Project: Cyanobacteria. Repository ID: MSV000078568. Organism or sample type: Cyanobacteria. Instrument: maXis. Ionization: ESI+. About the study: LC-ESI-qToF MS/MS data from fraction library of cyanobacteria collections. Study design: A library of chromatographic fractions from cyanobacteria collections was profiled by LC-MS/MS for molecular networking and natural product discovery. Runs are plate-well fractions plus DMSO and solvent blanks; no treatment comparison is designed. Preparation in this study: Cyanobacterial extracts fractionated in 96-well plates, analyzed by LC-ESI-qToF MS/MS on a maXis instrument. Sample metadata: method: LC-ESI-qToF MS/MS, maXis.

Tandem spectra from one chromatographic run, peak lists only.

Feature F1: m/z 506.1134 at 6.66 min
235.1302 (100); 486.3438 (89); 320.1828 (86); 355.1605 (81); 439.3330 (81); 487.2278 (81); 254.1437 (79); 259.1303 (79); 379.1643 (79); 444.2778 (79); 319.2368 (77); 425.1325 (77); 499.2861 (77); 298.1017 (75); 144.0798 (74); 399.1989 (74); 401.1896 (74); 434.1837 (74)

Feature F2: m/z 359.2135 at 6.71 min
272.1748 (100); 231.1357 (86); 273.1776 (27); 289.1791 (17); 232.1398 (13); 357.2014 (13); 357.3529 (8); 304.1608 (8); 235.1282 (6); 233.1394 (6); 206.1290 (6); 123.0408 (5); 225.1072 (5); 341.2152 (5); 271.1652 (5); 356.3584 (5); 195.1031 (4); 138.0656 (4)

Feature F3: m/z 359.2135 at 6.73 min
272.1742 (100); 359.2182 (79); 231.1360 (50); 313.1761 (36); 304.1648 (15); 289.1784 (11); 232.1380 (10); 218.1281 (10); 273.1784 (10); 314.1779 (9); 341.2101 (8); 271.1650 (7); 357.2051 (7); 274.1883 (5); 206.0928 (5); 138.0616 (5); 301.1768 (5); 235.1250 (4)

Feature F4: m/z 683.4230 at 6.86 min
349.1759 (100); 350.1821 (24); 341.2027 (12); 359.2204 (11); 366.1781 (7); 511.2710 (7); 360.2194 (6); 149.1014 (6); 634.8373 (6); 365.1595 (6); 195.1002 (6); 349.9695 (6); 241.0170 (6); 342.2038 (6); 233.1140 (5); 385.2536 (5); 344.2296 (5); 348.2800 (5)

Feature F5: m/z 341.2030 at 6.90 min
339.2488 (100); 215.1066 (68); 245.0816 (65); 339.1656 (60); 121.1055 (58); 233.1171 (58); 238.0751 (58); 257.1093 (58); 307.2006 (58); 152.9487 (57); 282.9088 (57); 301.1331 (54); 206.8878 (51); 217.1518 (51); 289.2136 (48); 297.3151 (48); 201.1567 (47); 263.1376 (46)

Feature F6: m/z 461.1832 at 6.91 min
356.1174 (100); 357.1219 (27); 358.1136 (19); 461.1855 (17); 272.9846 (4)

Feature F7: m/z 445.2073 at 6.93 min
340.1439 (100); 341.1470 (33); 342.1541 (7)

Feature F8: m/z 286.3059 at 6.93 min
284.3311 (100); 284.2896 (12); 131.0894 (10); 267.1791 (10); 269.3064 (9); 216.9173 (8); 235.0813 (8); 121.0990 (7); 282.8989 (7); 173.0393 (6); 243.1693 (6); 127.1457 (6); 123.0826 (6); 229.0969 (6)

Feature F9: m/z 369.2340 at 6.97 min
350.2696 (100); 241.0973 (74); 116.0539 (72); 167.0819 (66); 245.1203 (65); 219.1184 (62); 280.2604 (61); 321.1271 (60); 333.2481 (59); 314.7429 (58); 240.9892 (54); 288.9193 (54); 197.1376 (53); 205.0866 (53); 256.1172 (51); 291.1326 (51); 351.2553 (51); 120.0827 (50)

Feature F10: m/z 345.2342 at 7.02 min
343.0915 (100); 343.2253 (92); 342.2791 (86); 324.1373 (66); 129.0669 (59); 138.1013 (59); 207.0711 (57); 249.1930 (57); 211.1088 (54); 161.1364 (53); 89.0598 (52); 191.1423 (52); 328.2062 (52); 185.1529 (49); 306.1794 (49); 245.2220 (46); 149.1306 (44); 177.1148 (44)

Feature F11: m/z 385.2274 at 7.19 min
298.1896 (100); 257.1524 (57); 244.1421 (16); 315.1977 (15); 258.1524 (15); 383.2164 (14); 297.1851 (10); 299.1894 (10); 215.1067 (8); 339.1940 (7); 146.1056 (7); 261.1463 (7); 207.1829 (7); 299.0199 (7); 147.1153 (7); 177.0887 (7); 299.8982 (7); 330.1747 (7)

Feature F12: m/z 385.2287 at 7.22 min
298.1902 (100); 385.2344 (71); 257.1518 (53); 339.1924 (51); 315.1933 (24); 383.2214 (20); 258.1560 (13); 368.2356 (12); 299.1921 (11); 198.1001 (10); 340.2039 (9); 218.1325 (9); 256.1401 (9); 316.1953 (9); 261.1453 (9); 177.0849 (8); 123.0407 (8); 217.1221 (7)

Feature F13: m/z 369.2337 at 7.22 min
367.2216 (100); 326.2117 (56); 179.0696 (40); 309.1223 (37); 289.1765 (37); 327.9575 (36); 223.1286 (32); 163.1079 (31); 294.2482 (31); 161.0984 (30); 291.2311 (30); 269.8991 (29); 309.2028 (29); 127.9433 (28); 294.2107 (28); 312.2621 (27); 351.2740 (27); 203.1546 (27)

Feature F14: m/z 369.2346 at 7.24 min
369.2401 (100); 367.2241 (11); 303.1541 (3); 165.0582 (2); 317.2017 (2); 174.0818 (2); 311.8086 (2); 327.2173 (1); 309.2168 (1); 269.1738 (1); 128.0604 (1); 237.2039 (1); 366.6773 (1); 171.0855 (1); 293.1295 (1); 203.0214 (1); 235.2370 (1); 259.1266 (1)

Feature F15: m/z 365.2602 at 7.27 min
365.2656 (100); 165.0539 (6); 236.1291 (6); 363.2516 (6); 186.1345 (5); 110.0361 (5); 317.2069 (5); 329.2390 (5); 275.1923 (4); 222.1575 (4); 316.9110 (4); 141.1255 (4); 263.1948 (4); 158.9680 (4); 229.1081 (4); 263.1537 (4); 281.9489 (4); 362.2847 (4)

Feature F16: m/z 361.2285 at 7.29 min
235.1309 (100); 274.1902 (96); 361.2322 (68); 315.1938 (33); 232.1439 (21); 236.1330 (20); 233.1476 (20); 325.2718 (20); 275.1634 (19); 306.1787 (17); 179.1095 (17); 234.1607 (14); 219.1360 (13); 291.1877 (13); 275.2017 (13); 343.2182 (13); 107.0750 (10); 162.9655 (10)

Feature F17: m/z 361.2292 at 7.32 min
361.2343 (100); 315.1936 (94); 232.1429 (87); 235.1305 (73); 343.2212 (28); 234.1576 (27); 233.1472 (24); 191.1030 (21); 316.1991 (20); 274.1896 (18); 249.1451 (17); 359.2140 (17); 273.1794 (13); 287.1982 (13); 223.1282 (12); 231.1328 (11); 325.2768 (11); 159.1190 (11)

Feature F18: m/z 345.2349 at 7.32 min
343.2234 (100); 143.0833 (51); 119.0880 (46); 299.2017 (44); 215.1425 (41); 173.0932 (40); 189.1250 (40); 327.2321 (32); 128.0595 (32); 145.0680 (30); 185.1275 (29); 129.0698 (28); 284.9243 (26); 300.2064 (26); 281.1960 (26); 151.0676 (25); 175.1469 (24); 201.1483 (24)

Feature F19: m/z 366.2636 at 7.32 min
366.2686 (100); 165.0520 (18); 317.2110 (14); 128.0716 (12); 219.1243 (11); 364.2491 (10); 163.1079 (9); 271.8907 (9); 276.2036 (9); 290.2586 (9); 323.0738 (9); 212.7661 (9); 244.1136 (9); 279.2783 (9); 295.1912 (9); 362.7584 (9); 363.2438 (9); 136.0855 (9)

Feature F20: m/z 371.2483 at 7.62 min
309.2187 (100); 310.2197 (65); 369.2887 (24); 109.0992 (22); 215.1750 (22); 232.0760 (22); 107.0853 (20); 369.2368 (20); 368.2186 (19); 308.7514 (18); 327.2226 (17); 185.1366 (17); 188.1559 (17); 133.1023 (17); 130.0795 (16); 199.1464 (16); 135.1145 (16); 353.2725 (16)

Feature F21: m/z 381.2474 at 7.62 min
263.1982 (100); 363.2521 (57); 179.0712 (19); 264.2025 (16); 281.2075 (15); 168.0790 (14); 263.1247 (12); 373.2540 (11); 215.0599 (11); 205.1655 (11); 296.1255 (11); 225.1160 (10); 136.0530 (10); 175.0890 (10); 176.9029 (10); 332.2470 (10); 162.1003 (9); 232.1856 (9)

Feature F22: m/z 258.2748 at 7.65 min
256.2624 (100); 238.1398 (6); 195.0669 (6); 189.1649 (5); 248.9574 (5); 156.1430 (5); 177.9555 (5); 161.0783 (5); 207.1776 (5); 241.2798 (5); 183.0331 (5); 114.0940 (5); 221.1856 (5); 256.1721 (5); 204.2085 (4); 123.0827 (4)

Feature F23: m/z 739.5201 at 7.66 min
381.2616 (100); 263.1983 (24); 382.2646 (24); 349.2350 (7)

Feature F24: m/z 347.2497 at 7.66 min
347.2545 (100); 254.1597 (7); 218.8564 (6); 345.2341 (6); 308.1155 (6); 319.7059 (6); 204.0067 (6); 141.0688 (5); 241.1871 (5); 158.9585 (5); 220.1184 (5); 269.0107 (5); 249.2119 (5); 189.1253 (4); 345.1464 (3)

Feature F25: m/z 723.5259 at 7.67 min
365.2656 (100); 366.2703 (33); 381.2607 (17); 367.2722 (6); 263.1976 (4)

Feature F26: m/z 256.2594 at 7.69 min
256.2634 (100); 192.1122 (4); 142.0943 (3); 207.1721 (3); 254.2585 (3); 254.0994 (3); 196.0244 (3); 121.8713 (3); 201.0440 (3); 159.9487 (3); 213.1438 (3); 165.0225 (2); 217.0142 (2); 219.0272 (2); 123.1291 (2); 200.1927 (2)

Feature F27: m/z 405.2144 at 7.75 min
405.2201 (100); 327.1747 (75); 328.1772 (39); 105.0702 (22); 249.1276 (18); 403.2429 (9); 250.1293 (6); 329.1773 (6); 206.1079 (5); 403.2004 (5); 127.1497 (5); 187.0887 (5); 221.1380 (4); 402.3461 (4); 129.0668 (4); 402.2618 (4); 106.0764 (4); 244.1570 (3)

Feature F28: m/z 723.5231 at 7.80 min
365.2655 (100); 381.2604 (87); 363.2499 (73); 382.2653 (35); 366.2655 (32); 179.0669 (30); 364.2549 (27); 367.2225 (12); 369.2360 (8); 721.5026 (7); 180.0728 (6); 387.2569 (5); 331.2230 (5); 301.1747 (5); 367.2666 (5); 383.2738 (5); 361.2362 (5); 368.2329 (5)

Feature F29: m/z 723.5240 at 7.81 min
365.2674 (100); 381.2609 (66); 363.2499 (61); 179.0680 (48); 382.2674 (31); 366.2663 (21); 364.2555 (18); 331.2236 (13); 369.2355 (11); 383.2644 (8); 332.2278 (7); 345.2310 (6); 234.1606 (6); 362.9290 (6); 277.2099 (6); 387.2423 (5); 367.2490 (5); 275.1612 (4)

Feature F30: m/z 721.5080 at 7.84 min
381.2610 (100); 363.2495 (71); 382.2645 (42); 365.2630 (39); 179.0674 (29); 331.2243 (21); 364.2525 (19); 275.1608 (17); 366.2693 (6); 276.1652 (5); 346.2444 (5); 247.1620 (5); 383.2651 (4)

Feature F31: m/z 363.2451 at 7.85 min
363.2499 (100); 275.1615 (36); 234.1600 (23); 345.2380 (23); 235.1304 (19); 175.1040 (15); 346.2486 (13); 361.2346 (8); 247.1662 (7); 231.1338 (6); 236.1442 (6); 250.1799 (6); 277.2153 (6); 276.1664 (6); 180.1176 (6); 245.1593 (6); 289.1796 (6); 320.2999 (6)

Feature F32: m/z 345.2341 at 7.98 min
345.2383 (100); 330.2535 (20); 197.1347 (15); 283.2025 (13); 329.2478 (13); 301.2607 (12); 257.1953 (10); 273.2297 (9); 158.8278 (9); 283.8535 (9); 318.9301 (9); 137.1322 (9); 255.2043 (9); 131.0892 (8); 145.1015 (8); 149.1402 (8); 171.1165 (8); 173.1350 (8)

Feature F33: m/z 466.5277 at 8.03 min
466.5327 (100); 210.1179 (11); 463.2840 (10); 463.7777 (9); 286.0237 (8); 141.9778 (8); 464.7834 (8); 151.0763 (7); 423.1031 (7); 387.2053 (7); 272.9483 (7); 311.8504 (7); 314.2661 (7); 248.9728 (6); 287.1424 (6); 294.1524 (6); 344.1998 (6); 464.2858 (6)

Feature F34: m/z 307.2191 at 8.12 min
259.2432 (100); 305.1581 (79); 305.2471 (33); 135.1184 (19); 269.2224 (16); 288.2372 (14); 260.2483 (13); 177.1638 (13); 189.1655 (12); 249.1958 (12); 92.0464 (11); 213.0883 (10); 172.0994 (10); 231.9636 (10); 237.1071 (10); 287.2383 (10); 178.1757 (10); 261.2199 (10)

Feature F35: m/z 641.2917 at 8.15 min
639.4058 (100); 536.2320 (38); 537.2247 (30); 395.2472 (25); 620.8975 (23); 398.8243 (22); 127.0733 (22); 307.2315 (21); 136.0830 (21); 179.0640 (21); 179.1359 (21); 537.2896 (19); 269.1145 (18); 491.0387 (18); 226.9498 (18); 316.2200 (18); 611.7961 (18); 199.1657 (17)

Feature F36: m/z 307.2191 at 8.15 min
307.2224 (100); 305.1567 (40); 305.2476 (16); 303.2778 (10); 133.0998 (10); 156.1372 (10); 228.2379 (10); 145.1301 (9); 189.1614 (9); 219.9644 (9); 198.8680 (8); 263.2050 (8); 172.0967 (8); 265.2075 (8); 146.1028 (8); 165.1577 (8); 223.1639 (8); 110.1132 (8)

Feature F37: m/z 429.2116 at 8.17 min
429.2170 (100); 226.9515 (26); 427.2383 (24); 158.9657 (14); 193.0786 (12); 427.2932 (12); 133.0448 (11); 382.8232 (11); 196.1800 (11); 227.0669 (10); 287.1523 (10); 360.9143 (10); 215.0100 (10); 154.9339 (9); 346.2372 (9); 403.4924 (9); 181.0564 (8); 197.1318 (8)

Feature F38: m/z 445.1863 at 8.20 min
443.2402 (100); 363.2542 (84); 442.2927 (79); 443.3239 (79); 339.1299 (74); 233.9959 (55); 147.1175 (54); 439.3074 (54); 188.9143 (52); 217.1634 (52); 272.1498 (52); 257.9076 (51); 295.1841 (51); 359.2979 (51); 156.0955 (48); 402.2621 (48); 130.9662 (47); 192.1698 (47)

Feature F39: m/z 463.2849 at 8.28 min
461.1754 (100); 461.3402 (60); 359.1736 (57); 168.1408 (56); 243.9301 (49); 366.7152 (47); 295.1227 (46); 375.3409 (44); 212.0032 (43); 451.0826 (43); 461.0880 (41); 148.0751 (40); 323.2526 (40); 338.1380 (40); 242.2854 (39); 377.2597 (39); 397.1255 (38); 353.8786 (37)

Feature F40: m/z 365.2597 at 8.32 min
363.2510 (100); 263.1612 (80); 149.0941 (70); 180.1312 (59); 222.1566 (58); 347.2483 (51); 250.0954 (42); 363.1613 (42); 252.8761 (39); 251.1804 (37); 277.1779 (37); 264.1588 (34); 363.2097 (33); 303.2367 (32); 238.1428 (31); 286.3120 (31); 166.1365 (31); 363.2845 (31)

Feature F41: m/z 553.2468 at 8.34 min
551.3548 (100); 419.1876 (38); 480.7256 (23); 301.1815 (21); 176.1599 (20); 259.1399 (20); 158.9684 (19); 453.3344 (19); 527.9791 (19); 545.1526 (19); 262.9278 (18); 465.8056 (18); 128.9561 (17); 469.3260 (17); 245.1160 (17); 205.0854 (16); 159.1140 (16); 220.9429 (16)

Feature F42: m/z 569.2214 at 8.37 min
569.2294 (100); 289.1730 (11); 462.1838 (11); 226.9521 (8); 288.9294 (7); 430.9063 (7); 366.9745 (7); 534.9264 (6); 464.7794 (6); 140.0729 (6); 320.1826 (6); 374.0965 (6); 566.2124 (6); 294.9484 (6); 362.9272 (6); 381.8390 (6); 557.2922 (6); 460.1868 (6)

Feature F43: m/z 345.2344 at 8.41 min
345.2386 (100); 155.1082 (10); 172.8550 (7); 309.0278 (7); 324.1982 (7); 343.3330 (6); 284.1959 (6); 327.2046 (6); 343.1339 (6); 102.1048 (5); 115.0718 (5); 329.2491 (5); 177.1148 (5); 173.1299 (5); 95.0821 (5); 201.1511 (5); 304.9200 (5); 343.0675 (5)

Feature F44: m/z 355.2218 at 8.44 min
288.9213 (100); 325.2202 (71); 199.2081 (51); 220.9348 (47); 152.9955 (41); 259.0309 (41); 331.3060 (39); 159.1139 (38); 353.2475 (38); 67.8926 (38); 283.2503 (38); 165.0889 (37); 209.0461 (37); 221.1293 (35); 313.2968 (34); 254.2896 (33); 99.0609 (32); 187.0573 (32)

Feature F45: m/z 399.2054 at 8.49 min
399.2114 (100); 219.0964 (4); 397.2214 (4); 315.1561 (3); 245.0723 (3); 129.9842 (3); 311.1341 (3); 246.1297 (3); 359.2500 (3); 242.1430 (3); 341.6606 (3); 397.1812 (3); 397.3557 (3); 255.1218 (3); 348.1215 (3); 396.3486 (3); 170.9943 (3); 299.1609 (3)

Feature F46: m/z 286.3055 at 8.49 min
284.2912 (100); 130.9732 (48); 183.0632 (45); 195.1196 (42); 216.9144 (42); 194.0147 (41); 97.0997 (36); 268.2960 (34); 143.0852 (33); 254.2166 (33); 257.2849 (31); 214.9811 (30); 243.1382 (30); 111.1203 (29)

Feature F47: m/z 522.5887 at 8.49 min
522.5956 (100); 135.0820 (6); 389.3192 (6); 479.3445 (6); 361.2210 (6); 405.8592 (6); 270.3145 (5); 263.2022 (5); 151.0373 (5); 444.1880 (5); 353.2126 (5); 315.2268 (5); 361.2475 (5); 184.8848 (4); 340.3008 (4); 271.0545 (4); 355.0028 (4); 458.7918 (4)

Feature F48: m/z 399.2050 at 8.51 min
397.2660 (100); 156.1362 (94); 108.0803 (88); 194.8308 (85); 268.1102 (76); 388.9854 (75); 133.9786 (74); 150.1799 (74); 269.8893 (74); 397.3636 (74); 100.0757 (72); 396.2529 (71)

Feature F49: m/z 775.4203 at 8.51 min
399.2101 (100); 400.2112 (30); 401.2055 (11); 771.4846 (7); 772.4923 (7); 133.0977 (6); 244.0794 (6); 402.2124 (5); 773.4413 (5); 554.2472 (4); 156.1385 (4); 374.4315 (4)

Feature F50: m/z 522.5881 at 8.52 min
135.0011 (100); 457.9055 (94); 307.2355 (92); 438.2322 (92); 412.8618 (86); 440.1801 (82); 498.4812 (82); 179.0723 (80); 224.9100 (80); 227.0552 (80); 388.8481 (80); 498.5123 (80); 218.0855 (73); 387.1819 (73); 476.2891 (73); 268.2960 (71); 496.5324 (71); 517.0521 (71)

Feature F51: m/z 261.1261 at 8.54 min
259.1158 (100); 259.2795 (95); 243.1909 (45); 259.0873 (44); 258.2893 (40); 259.1627 (40); 159.1150 (36); 128.9493 (35); 186.0856 (34); 207.1426 (31); 176.9744 (31); 191.0762 (31); 103.0401 (29); 217.1460 (29)

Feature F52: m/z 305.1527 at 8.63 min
305.1556 (100); 181.0753 (9); 127.0802 (8); 303.2159 (8); 181.0378 (8); 259.2520 (8); 165.0582 (7); 96.0923 (7); 303.1437 (7); 160.0392 (6); 189.0266 (6); 149.1354 (6); 295.1604 (6); 265.8728 (6); 302.1321 (6); 97.0232 (5); 231.0856 (5); 280.8652 (5)

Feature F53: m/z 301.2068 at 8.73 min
258.2511 (100); 257.2485 (80); 240.2415 (73); 257.1924 (42); 299.2049 (39); 109.1029 (36); 239.2407 (36); 242.1338 (36); 110.1051 (35); 265.1789 (35); 103.0543 (34); 275.2519 (34); 276.2335 (33); 202.8654 (31); 263.1926 (30); 103.0765 (29); 299.1830 (29); 260.2561 (28)

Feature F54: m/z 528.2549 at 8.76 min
525.2932 (100); 526.2874 (63); 521.2881 (47); 119.0830 (42); 222.1428 (39); 525.3565 (38); 217.1109 (38); 120.0915 (37); 451.1253 (37); 524.5902 (37); 199.0959 (36); 509.3651 (35); 492.8983 (34); 133.0680 (34); 526.3260 (34); 349.8470 (32); 460.1573 (32); 481.8087 (32)

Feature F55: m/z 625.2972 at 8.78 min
625.3040 (100); 520.2362 (26); 105.0683 (16); 623.3816 (15); 415.2635 (12); 521.2433 (11); 226.9533 (10); 273.1558 (10); 177.1069 (9); 292.9251 (9); 287.0179 (9); 256.9084 (8); 283.1299 (8); 356.9105 (8); 355.2130 (8); 179.0697 (7); 541.2146 (7); 583.1260 (7)

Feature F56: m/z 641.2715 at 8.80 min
641.2809 (100); 639.4070 (15); 639.2700 (6); 329.0899 (2); 568.8959 (2); 490.2589 (2); 537.2169 (2); 637.4555 (2); 306.8377 (2); 638.3470 (2); 577.3724 (2); 638.4024 (2); 340.1097 (2); 593.4365 (2); 437.1897 (2); 570.6157 (2); 604.4984 (2); 158.9633 (2)

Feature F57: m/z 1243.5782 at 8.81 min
641.2795 (100); 642.2831 (45); 643.2859 (24); 644.2771 (8)

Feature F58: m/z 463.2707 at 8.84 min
287.1527 (100); 372.2395 (91); 461.2770 (91); 461.3532 (91); 207.8795 (86); 406.1519 (86); 430.2856 (86); 357.3579 (84); 422.7268 (82); 460.7933 (82); 461.1566 (80); 242.9675 (79); 446.2935 (77); 393.8365 (73); 443.3510 (73); 291.1700 (70); 415.3932 (70); 271.3167 (66)

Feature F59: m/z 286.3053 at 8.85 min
284.2963 (100); 189.1672 (7); 268.2956 (5); 111.1152 (4); 132.9875 (4); 123.0804 (4)

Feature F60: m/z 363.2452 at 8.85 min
363.2497 (100); 303.2251 (12); 158.9659 (9); 60.9835 (6); 226.9509 (5); 93.0728 (4); 304.2670 (4); 314.8489 (4); 176.0146 (4); 361.2740 (4); 361.1417 (4); 291.0036 (4); 304.2392 (4); 361.2022 (4); 282.8988 (3); 306.3431 (3); 361.2343 (3)
